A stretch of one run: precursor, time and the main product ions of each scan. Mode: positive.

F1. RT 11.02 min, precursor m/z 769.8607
Main peaks: 769.8627
Other peaks: 226.9553 / 504.3317 / 563.3826 / 467.3145 / 438.2898 / 475.3018 / 679.4532 / 505.3294 / 389.2504 / 446.2878 / 637.4099 / 720.8291 / 621.4157 / 117.0966 / 409.2679 / 562.3743 / 175.1374 / 533.3523 / 373.2393 / 388.2474 / 753.5091 / 359.2296 / 158.9670 / 579.3729 / 475.8053 / 99.0846 / 342.2256

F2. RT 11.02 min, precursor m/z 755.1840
Main peaks: 755.1862
Other peaks: 482.3210 / 706.8257 / 453.2929 / 438.2915 / 706.1591 / 706.4850 / 540.3587 / 447.2958 / 395.2527 / 419.2686 / 117.0959 / 409.2680 / 737.5108 / 709.4690 / 525.3564 / 409.7758 / 621.4125 / 467.3134 / 467.8156 / 366.2353 / 453.7979 / 424.2744 / 679.4579 / 739.7392 / 511.3387 / 593.3983 / 351.2245

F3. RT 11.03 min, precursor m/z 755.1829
Main peaks: 755.1840
Other peaks: 438.2942 / 117.0955 / 482.3139 / 706.8237 / 467.3059 / 706.4902 / 453.2983 / 706.1467 / 409.2686 / 477.3045 / 447.2919 / 157.1258 / 424.2686 / 737.4996 / 679.4550 / 540.3535 / 395.2557 / 460.3039 / 99.0860 / 380.2440 / 709.4687 / 540.8573 / 511.8391 / 717.7343 / 496.8302 / 511.3342 / 707.1528

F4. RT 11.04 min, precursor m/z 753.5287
Main peaks: 750.5100 / 453.2937 / 117.0961 / 706.1467 / 706.4814 / 751.2582 / 751.0089 / 737.4990 / 389.2512 / 438.2891 / 175.1359 / 750.2579 / 511.3380 / 447.2895 / 157.1231 / 540.3533 / 361.2181 / 621.4176 / 750.7443 / 419.2628 / 751.5060 / 424.2657 / 569.8777 / 709.4588 / 467.3082 / 409.2711 / 525.3540 / 679.4651

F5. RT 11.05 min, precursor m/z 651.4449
Main peaks: 648.4364 / 651.4391 / 648.6935 / 648.1979 / 648.1010
Other peaks: 647.9500 / 226.9532 / 158.9692 / 409.2717 / 117.0958 / 527.3282 / 489.3226 / 525.3411 / 648.9413 / 649.4254 / 648.7664 / 496.3307 / 505.3330 / 633.9237 / 648.3864 / 649.1988 / 447.2839 / 648.8965 / 389.2552 / 467.3102 / 562.3689 / 429.2780 / 649.9044

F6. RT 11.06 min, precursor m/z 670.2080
Main peaks: 670.2079
Other peaks: 667.2004 / 667.4512 / 666.9536 / 226.9558 / 666.7072 / 667.6990 / 583.3949 / 87.0496 / 525.3531 / 158.9695 / 666.4557 / 504.3354 / 438.2849 / 467.3142 / 667.1059 / 409.2673 / 547.3673 / 402.2542 / 90.9825 / 667.9454 / 389.2502 / 99.0888 / 388.2464 / 431.2828 / 405.2492 / 475.3121 / 417.2680

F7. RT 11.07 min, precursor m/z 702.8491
Main peaks: 700.2184 / 700.4704 / 496.3309 / 438.2921 / 467.3120 / 505.3354 / 679.4610 / 447.2942 / 699.9699 / 409.2710 / 389.2536 / 621.4183 / 380.2486 / 700.7219 / 467.8118 / 563.3770 / 525.3572 / 554.3749 / 117.0961 / 226.9550 / 438.7945 / 175.1378 / 496.8336 / 186.1291 / 409.7713 / 313.2021 / 525.8590 / 700.9688

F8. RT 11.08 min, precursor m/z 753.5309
Main peaks: 750.7577 / 750.5118 / 117.0959 / 706.4873 / 750.2610 / 419.2679 / 482.3145 / 438.2876 / 409.2689 / 453.2929 / 679.4584 / 621.4167 / 380.2483 / 751.0100 / 467.3131 / 737.5028 / 511.3422 / 751.2719 / 389.2511 / 87.0504 / 706.1490 / 709.4750 / 453.8000 / 496.3305 / 563.3754 / 99.0853 / 175.1375 / 226.9551

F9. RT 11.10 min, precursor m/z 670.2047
Main peaks: 670.2054 / 667.4496 / 667.1975
Other peaks: 666.9528 / 667.6947 / 666.7039 / 226.9530 / 158.9696 / 667.9441 / 667.1019 / 666.4494 / 504.3273 / 447.2938 / 562.3690 / 668.1950 / 467.3122 / 496.3329 / 438.2885 / 637.4191 / 525.3441 / 583.3918 / 667.7924 / 90.9824 / 388.2464 / 554.8738 / 453.2978 / 612.4087 / 438.7947

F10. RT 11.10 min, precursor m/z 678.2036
Main peaks: 678.2033
Other peaks: 675.4521 / 676.4515 / 659.1983 / 468.3056 / 583.3988 / 674.7049 / 642.4233 / 675.9463 / 410.2636 / 584.3932 / 409.2667 / 490.3154 / 658.9509 / 659.7023 / 659.4470 / 175.1341 / 117.0966 / 505.3278 / 554.3707 / 475.3115 / 226.9533 / 460.3047 / 621.4295 / 432.2657 / 563.3711 / 405.2543 / 497.3149

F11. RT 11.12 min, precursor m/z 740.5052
Main peaks: 740.5053
Other peaks: 737.4915 / 438.2861 / 389.2521 / 409.2678 / 431.2785 / 736.9945 / 117.0947 / 460.3055 / 447.2852 / 402.2580 / 373.2450 / 371.2407 / 467.8099 / 505.3318 / 380.2452 / 496.3375 / 467.3114 / 489.3234 / 433.2764 / 525.3528 / 621.4133 / 175.1354 / 665.4455 / 738.5015 / 720.8271 / 460.7996 / 233.1754

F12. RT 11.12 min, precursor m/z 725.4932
Main peaks: 725.4924
Other peaks: 706.4811 / 706.1487 / 438.2850 / 706.8121 / 496.3296 / 117.0950 / 707.1497 / 87.0492 / 525.3510 / 706.9752 / 467.3080 / 679.4552 / 722.4839 / 706.7339 / 721.8263 / 505.3322 / 389.2506 / 447.2892 / 380.2394 / 157.1218 / 563.3702 / 175.1365 / 554.3732 / 583.3884 / 438.7878 / 226.9545 / 707.2292

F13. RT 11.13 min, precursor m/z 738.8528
Main peaks: 175.1366 / 735.4477 / 460.2990 / 736.7441 / 736.9887 / 489.3173 / 736.4816 / 117.0957 / 679.4554 / 438.2863 / 431.2844 / 99.0850 / 505.3282 / 467.3067 / 489.8221 / 563.3671 / 496.3306 / 723.4805 / 186.1302 / 525.3486 / 409.2682 / 518.3481 / 433.2763 / 621.4079 / 389.2562 / 607.3994 / 233.1750 / 735.7520

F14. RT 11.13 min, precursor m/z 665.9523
Main peaks: 665.9499 / 226.9552 / 158.9675 / 554.3705 / 496.3319 / 438.2849 / 663.4343 / 467.3073 / 663.6963
Other peaks: 533.3421 / 388.2462 / 446.2847 / 496.8313 / 562.3708 / 409.2676 / 621.4123 / 489.3163 / 380.2458 / 663.9387 / 115.0797 / 525.3536 / 475.3055 / 175.1360 / 233.1775 / 157.1255 / 554.8743 / 526.3503 / 664.1910

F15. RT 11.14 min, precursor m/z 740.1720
Main peaks: 740.1683
Other peaks: 737.4963 / 460.2987 / 431.2806 / 117.0959 / 438.2899 / 547.3580 / 467.3140 / 621.4156 / 518.3489 / 505.3349 / 723.4844 / 525.3467 / 175.1368 / 489.3234 / 563.3765 / 409.2661 / 157.1288 / 496.3283 / 679.4626 / 496.8296 / 665.4374 / 375.2329 / 736.4907 / 433.2766 / 491.3238 / 467.8086 / 447.2929

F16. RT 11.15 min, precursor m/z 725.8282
Main peaks: 725.8281
Other peaks: 706.4811 / 706.8159 / 438.2867 / 706.1474 / 724.2419 / 409.2669 / 447.2922 / 467.3084 / 496.3289 / 525.3508 / 496.8285 / 621.4221 / 117.0963 / 175.1350 / 679.4536 / 505.3293 / 389.2516 / 554.3652 / 467.8084 / 380.2454 / 612.4067 / 563.3725 / 706.7265 / 313.2006 / 583.3859 / 87.0494 / 438.7880

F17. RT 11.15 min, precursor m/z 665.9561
Main peaks: 665.9505 / 226.9540 / 467.3076 / 525.3470 / 663.4557 / 117.0947 / 158.9682 / 663.6911 / 583.3938 / 496.3247
Other peaks: 663.9402 / 409.2704 / 371.2412 / 554.3727 / 475.3023 / 526.3477 / 447.2929 / 540.3577 / 438.2838 / 417.2637 / 504.3294 / 115.0801 / 405.2432 / 612.9199 / 424.2751 / 583.8871

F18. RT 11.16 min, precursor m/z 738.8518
Main peaks: 736.4738 / 438.2889 / 736.7361 / 433.2731 / 723.4785 / 447.2922 / 735.4482 / 736.9812 / 679.4532 / 409.2637 / 431.2787 / 467.3120 / 460.2983 / 489.3184 / 491.3153 / 87.0489 / 547.3633 / 737.2395 / 402.7607 / 380.2487 / 563.3685 / 525.3493 / 117.0939 / 735.7509 / 505.3284 / 467.8096 / 389.2519 / 621.4180

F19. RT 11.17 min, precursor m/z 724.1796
Main peaks: 409.2675 / 447.2912 / 721.1584 / 721.4879 / 438.2907 / 117.0960 / 563.3758 / 706.4725 / 720.8288 / 679.4521 / 467.3104 / 621.4172 / 496.3296 / 389.2521 / 505.3338 / 380.2476 / 438.7883 / 175.1363 / 467.8105 / 706.7337 / 186.1267 / 721.8348 / 525.3575 / 706.1436 / 380.7485 / 351.2272 / 87.0496 / 554.3760

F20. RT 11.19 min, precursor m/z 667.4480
Main peaks: 667.4468 / 226.9547
Other peaks: 467.3115 / 496.3332 / 525.3473 / 158.9680 / 409.2719 / 380.2479 / 117.0968 / 409.7743 / 475.3112 / 583.3917 / 505.3294 / 447.2907 / 467.8135 / 453.2941 / 563.3746 / 87.0500 / 547.3595 / 389.2493 / 438.2932 / 554.8710 / 641.4418

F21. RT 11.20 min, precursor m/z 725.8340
Main peaks: 725.8353
Other peaks: 438.2912 / 496.3321 / 467.3106 / 409.2683 / 679.4615 / 380.2503 / 447.2950 / 525.3577 / 505.3374 / 621.4183 / 496.8364 / 438.7937 / 554.3734 / 117.0956 / 389.2537 / 467.8131 / 175.1387 / 563.3735 / 724.2542 / 313.2036 / 706.7308 / 706.4820 / 583.3965 / 233.1777 / 706.9824 / 409.7722 / 525.8526

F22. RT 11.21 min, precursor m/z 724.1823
Main peaks: 438.2890 / 467.3124 / 525.3523 / 447.2930 / 679.4625 / 409.2704 / 621.4189 / 467.8117 / 380.2480 / 505.3404 / 706.4825 / 438.7916 / 117.0955 / 554.3752 / 389.2574 / 496.3300 / 313.2023 / 175.1373 / 409.7749 / 563.3914 / 721.1678 / 706.7292 / 525.8548 / 186.1291 / 496.8377 / 721.4893 / 157.1093 / 583.9032

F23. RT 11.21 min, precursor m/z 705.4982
Main peaks: 226.9546 / 702.7282 / 702.9808 / 703.2296 / 703.4748 / 702.4858 / 703.7216 / 158.9693 / 703.9736 / 117.0965 / 679.4604 / 409.2722 / 438.2914 / 563.3795 / 380.2471 / 351.2289 / 496.3358 / 525.3537
Other peaks: 175.1381 / 525.8518 / 496.8362 / 362.9296 / 621.4203 / 689.4597 / 688.9560 / 689.2060 / 447.2946 / 467.3127

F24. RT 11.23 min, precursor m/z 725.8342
Main peaks: 725.8345
Other peaks: 438.2917 / 447.2973 / 467.3120 / 409.2688 / 496.3357 / 505.3348 / 621.4194 / 525.3510 / 525.8555 / 380.2487 / 389.2516 / 563.3757 / 679.4619 / 467.8134 / 554.3704 / 438.7935 / 496.8370 / 117.0968 / 724.2521 / 706.4865 / 409.7745 / 175.1365 / 583.3973 / 157.1065 / 313.2048 / 380.7549 / 351.2301

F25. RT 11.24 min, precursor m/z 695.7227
Main peaks: 695.7253
Other peaks: 692.4672 / 226.9565 / 409.2674 / 678.4544 / 692.7212 / 583.3946 / 692.2151 / 525.3493 / 467.3117 / 554.3716 / 496.8338 / 117.0958 / 496.3288 / 678.2079 / 157.1297 / 692.9675 / 438.2911 / 554.8676 / 424.2759 / 447.2869 / 641.9421 / 526.3605 / 681.4505 / 186.1292 / 489.3265 / 380.2473 / 438.7876

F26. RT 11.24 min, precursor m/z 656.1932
Main peaks: 656.1915
Other peaks: 216.9289 / 226.9557 / 511.3404 / 380.2503 / 654.4268 / 438.2846 / 137.1108 / 117.0969 / 489.3198 / 395.2521 / 651.4268 / 525.3501 / 482.3189 / 612.9125 / 175.1392 / 133.0905 / 482.8181 / 158.9697 / 541.3552 / 569.3760 / 453.2890 / 621.4082 / 467.3078 / 389.2502 / 497.3247 / 432.2774 / 525.8591

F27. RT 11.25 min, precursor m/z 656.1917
Main peaks: 656.1937
Other peaks: 226.9557 / 424.2729 / 496.3354 / 467.3109 / 395.2589 / 540.3623 / 525.3571 / 621.4234 / 409.2622 / 117.0959 / 477.3066 / 613.4285 / 511.3322 / 554.3781 / 562.3681 / 541.3539 / 438.2908 / 468.3026 / 482.3090 / 380.2482 / 445.2835 / 504.3378 / 583.3937 / 432.2757 / 518.3525

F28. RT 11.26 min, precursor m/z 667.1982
Main peaks: 667.2015
Other peaks: 226.9561 / 158.9688 / 467.3068 / 496.3348 / 525.3522 / 583.3943 / 447.2918 / 554.3752 / 505.3367 / 554.8825 / 496.8356 / 612.9224 / 525.8616 / 389.2516 / 409.2738 / 157.1276 / 409.7720 / 563.3787 / 431.2912 / 621.4146

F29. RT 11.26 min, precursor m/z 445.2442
Main peaks: 445.2447
Other peaks: 443.3358 / 399.2380 / 400.2411 / 443.2900 / 90.9820 / 176.0700 / 158.9711 / 341.1976 / 442.3651

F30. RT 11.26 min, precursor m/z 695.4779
Main peaks: 695.4757
Other peaks: 692.4645 / 692.7229 / 226.9559 / 554.3762 / 496.3323 / 158.9697 / 692.9689 / 496.8401 / 409.2675 / 641.4406 / 438.2900 / 505.3370 / 612.4109 / 693.2186 / 692.2278 / 613.4271 / 87.0508 / 117.0974 / 641.9347 / 447.2945 / 583.3989 / 525.8571 / 186.1305 / 693.4829 / 435.2874 / 693.4468 / 380.2496

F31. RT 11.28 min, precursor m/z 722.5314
Main peaks: 467.3139 / 409.2696 / 438.2923 / 496.3345 / 389.2550 / 525.3554 / 380.2520 / 447.2940 / 505.3363 / 679.4642 / 621.4205 / 117.0967 / 438.7934 / 175.1376 / 467.8145 / 554.3768 / 409.7731 / 496.8335 / 563.3810 / 351.2273 / 313.2050 / 706.7353 / 525.8567 / 612.4179 / 371.2432 / 186.1293 / 583.4005 / 380.7558

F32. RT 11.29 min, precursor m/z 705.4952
Main peaks: 703.7243 / 703.9739 / 703.4733 / 226.9555 / 702.7350 / 702.9846 / 703.2336 / 702.4822
Other peaks: 158.9698 / 554.3754 / 117.0964 / 496.3323 / 389.2551 / 409.2697 / 467.3094 / 175.1396 / 684.9670 / 525.3509 / 438.7966 / 438.2920 / 186.1267 / 635.4181 / 446.2838 / 475.3105 / 490.3150 / 606.4019 / 548.3568 / 679.4659

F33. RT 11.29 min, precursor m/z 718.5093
Main peaks: 714.9813 / 679.4661 / 438.2895 / 467.3121 / 496.3360 / 715.2302 / 409.2693 / 505.3425 / 563.3740 / 447.2935 / 380.2551 / 117.0951 / 389.2555 / 715.4794 / 621.4241 / 525.3546 / 554.3701 / 175.1376 / 583.3967 / 525.8574 / 718.5001 / 496.8382 / 233.1799 / 331.2130 / 351.2303 / 313.2001 / 429.2833
Other peaks: 371.2484

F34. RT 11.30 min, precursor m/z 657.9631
Main peaks: 656.1927 / 656.4435 / 655.9406
Other peaks: 226.9593 / 525.3481 / 540.3550 / 447.2985 / 496.3381 / 496.8358 / 409.2752 / 438.2911 / 525.8519 / 460.3058 / 644.9337 / 576.3879 / 518.8412 / 216.9289 / 381.2443 / 409.7736 / 554.3715 / 380.2440 / 475.3098 / 389.2404 / 656.3356 / 505.3285 / 583.3999 / 621.4087 / 583.8979

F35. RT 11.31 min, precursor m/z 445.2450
Main peaks: 445.2444 / 399.2421
Other peaks: 443.3394 / 176.0702 / 443.2968 / 318.0570 / 400.2415 / 90.9841 / 158.9650

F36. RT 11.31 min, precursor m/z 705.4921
Main peaks: 703.9771 / 703.7240 / 226.9564 / 703.4753 / 702.9798 / 702.4815 / 702.7330 / 703.2359
Other peaks: 467.3120 / 438.2895 / 496.3279 / 158.9694 / 525.3513 / 679.4627 / 525.8542 / 692.4629 / 389.2529 / 692.7129 / 362.9286 / 583.3947 / 635.4357 / 489.3184 / 693.4622 / 641.4348 / 446.2863 / 461.8088 / 87.0484 / 447.2934

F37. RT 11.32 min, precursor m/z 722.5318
Main peaks: 438.2917 / 467.3091 / 447.2960 / 409.2696 / 496.3325 / 525.3543 / 679.4660 / 389.2545 / 380.2500 / 505.3389 / 621.4197 / 496.8377 / 186.1290 / 409.7719 / 525.8577 / 554.3744 / 467.8161 / 438.7930 / 117.0967 / 175.1379 / 563.3801 / 554.8741 / 371.2420 / 351.2284 / 448.3005 / 313.2019 / 680.4625 / 380.7524

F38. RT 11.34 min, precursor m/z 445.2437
Main peaks: 445.2436 / 443.3010
Other peaks: 399.2380 / 443.3398 / 176.0700 / 400.2336 / 175.0417

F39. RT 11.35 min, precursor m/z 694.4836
Main peaks: 692.4642 / 692.9673 / 692.7202 / 226.9555 / 691.7253 / 691.4675 / 691.9710
Other peaks: 692.2237 / 216.9263 / 438.2891 / 554.3779 / 525.3522 / 496.3330 / 467.3099 / 447.2932 / 468.2952 / 439.2823 / 613.4097 / 158.9677 / 467.8105 / 474.3104 / 511.3445 / 389.2520 / 555.3626 / 438.7917 / 671.4481 / 678.7037 / 409.2715

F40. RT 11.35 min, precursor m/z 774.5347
Main peaks: 774.5330
Other peaks: 226.9552 / 725.5017 / 725.8348 / 438.2901 / 511.3356 / 424.2777 / 467.3177 / 496.3326 / 772.2776 / 737.5011 / 569.3810 / 380.2524 / 409.2740 / 361.2198 / 511.8446 / 621.4224 / 81.0388 / 569.8886 / 186.1288 / 172.1157 / 371.2417 / 679.4723 / 540.8625 / 598.3974 / 482.3158 / 726.1642 / 366.7363

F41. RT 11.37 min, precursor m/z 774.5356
Main peaks: 774.5317
Other peaks: 226.9547 / 725.8368 / 511.3401 / 725.4897 / 424.2708 / 117.0952 / 453.2960 / 540.3657 / 726.1619 / 772.5261 / 380.2477 / 409.2722 / 482.3181 / 175.1387 / 419.2623 / 431.2878 / 409.7738 / 438.7957 / 453.8022 / 477.3115 / 773.0176 / 651.4277 / 754.2612 / 598.4032 / 361.2227 / 738.5077 / 554.3760

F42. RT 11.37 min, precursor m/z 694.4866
Main peaks: 692.7175 / 692.9684 / 692.4688 / 691.7266
Other peaks: 226.9554 / 691.9755 / 691.4667 / 438.2930 / 692.2256 / 467.3088 / 475.3081 / 554.8844 / 583.3977 / 216.9283 / 642.4337 / 380.2457 / 409.2693 / 417.2643 / 438.7991 / 496.3372 / 431.2784 / 467.8236 / 158.9695 / 389.2527 / 563.3699 / 505.3342 / 381.2491 / 612.4188

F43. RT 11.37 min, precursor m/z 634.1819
Main peaks: 226.9550 / 634.1808 / 158.9698 / 631.4066 / 90.9832
Other peaks: 632.4116 / 362.9258 / 389.2508 / 525.3591 / 505.3300 / 438.7947 / 497.3207 / 563.3848 / 467.3187 / 409.2760 / 524.3466 / 447.2993 / 496.3343 / 438.2899 / 176.0756

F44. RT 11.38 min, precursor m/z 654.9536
Main peaks: 226.9562 / 525.3572 / 158.9692 / 496.3387 / 496.8255 / 402.2580 / 409.2748 / 554.8834 / 176.0691 / 175.1388 / 389.2604 / 563.3678 / 468.3128 / 460.2938 / 467.8234 / 331.2104 / 90.9857 / 612.4221 / 525.8537 / 569.3818 / 569.8864 / 366.2379 / 639.3925 / 233.1816 / 583.4014 / 99.0846 / 634.4390

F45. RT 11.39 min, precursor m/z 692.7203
Main peaks: 692.7173
Other peaks: 525.3563 / 467.3097 / 496.3305 / 689.4599 / 226.9548 / 216.9256 / 380.2533 / 583.3973 / 438.2949 / 671.4553 / 689.7137 / 690.4590 / 679.4638 / 175.1397 / 409.2685 / 526.3449 / 554.3758 / 417.2684 / 439.2822 / 621.4149 / 583.8951 / 670.4702 / 547.3649 / 584.8863 / 467.8200 / 402.7576 / 642.4337

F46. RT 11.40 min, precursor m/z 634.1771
Main peaks: 634.1810 / 226.9563
Other peaks: 158.9696 / 631.4075 / 632.4058 / 90.9823 / 409.2738 / 525.3488 / 438.2942 / 554.3845 / 467.3138 / 351.7261 / 554.8810 / 350.2328 / 447.2980 / 497.3392 / 151.0904 / 409.7695 / 496.8356 / 380.2571 / 362.9369 / 496.3281 / 294.9445 / 233.1828 / 389.2612

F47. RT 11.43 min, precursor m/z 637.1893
Main peaks: 634.1799 / 634.4330 / 226.9570 / 633.9290 / 637.1887 / 634.6797 / 158.9695
Other peaks: 634.9335 / 635.1913 / 90.9828 / 467.3097 / 634.0551 / 163.0049 / 438.2990 / 115.0812 / 298.9812 / 612.4163 / 633.6560 / 633.8040 / 403.2544 / 409.2731 / 87.0490

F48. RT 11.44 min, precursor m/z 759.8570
Main peaks: 759.8586
Other peaks: 757.0020 / 431.2840 / 467.3178 / 757.5035 / 226.9564 / 518.8489 / 460.3066 / 547.3690 / 758.0145 / 409.2711 / 373.2390 / 496.3359 / 117.0954 / 447.2991 / 756.4911 / 216.9270 / 576.3831 / 438.2896 / 525.3542 / 665.4440 / 737.4977 / 723.4933 / 679.4595 / 621.4185 / 518.3482 / 491.3187 / 157.1277

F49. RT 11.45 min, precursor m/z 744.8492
Main peaks: 744.8492
Other peaks: 743.2618 / 743.0071 / 725.5032 / 725.8354 / 467.3180 / 726.1710 / 447.2923 / 525.3493 / 380.2492 / 409.2733 / 726.5037 / 389.2535 / 438.2877 / 679.4639 / 737.5037 / 496.3350 / 409.7734 / 505.3379 / 742.7549 / 621.4199 / 563.3754 / 175.1366 / 226.9509 / 87.0506 / 186.1300 / 351.2273 / 706.7433

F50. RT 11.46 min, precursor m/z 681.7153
Main peaks: 681.7079
Other peaks: 678.4095 / 679.4186 / 679.4608 / 475.3138 / 467.8148 / 438.2872 / 117.0979 / 678.9575 / 496.3351 / 395.2509 / 504.3344 / 467.3125 / 521.3374 / 612.4161 / 468.3118 / 583.3959 / 401.9319 / 678.1981 / 99.0872 / 533.3585 / 583.8890 / 592.3942 / 460.3114 / 599.3987

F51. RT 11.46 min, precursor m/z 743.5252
Main peaks: 740.5112 / 740.8493 / 725.5009 / 741.1835 / 740.1809 / 438.2927 / 409.2723 / 725.8279 / 496.3306 / 741.5121 / 447.2995 / 525.3559 / 389.2626 / 621.4252 / 175.1357 / 737.5102
Other peaks: 740.2593 / 726.1690 / 740.7466 / 233.1799 / 554.3806 / 679.4692 / 380.2544 / 186.1278 / 117.0954 / 583.9026 / 467.3059 / 505.3354

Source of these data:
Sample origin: Mus musculus
MS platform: impact
Study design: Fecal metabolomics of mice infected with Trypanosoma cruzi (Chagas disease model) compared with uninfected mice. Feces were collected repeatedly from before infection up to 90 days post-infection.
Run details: material: feces; latitude and longitude as deposited: 32.84 N, 117.26 W; time: day 14 post-infection; treatment: Trypanosoma cruzi infection (CL+Luc); health: Chagas disease (infected); method: LC-MS C18 positive ESI, maXis Impact; infection phase: post; extract: 50% methanol
MassIVE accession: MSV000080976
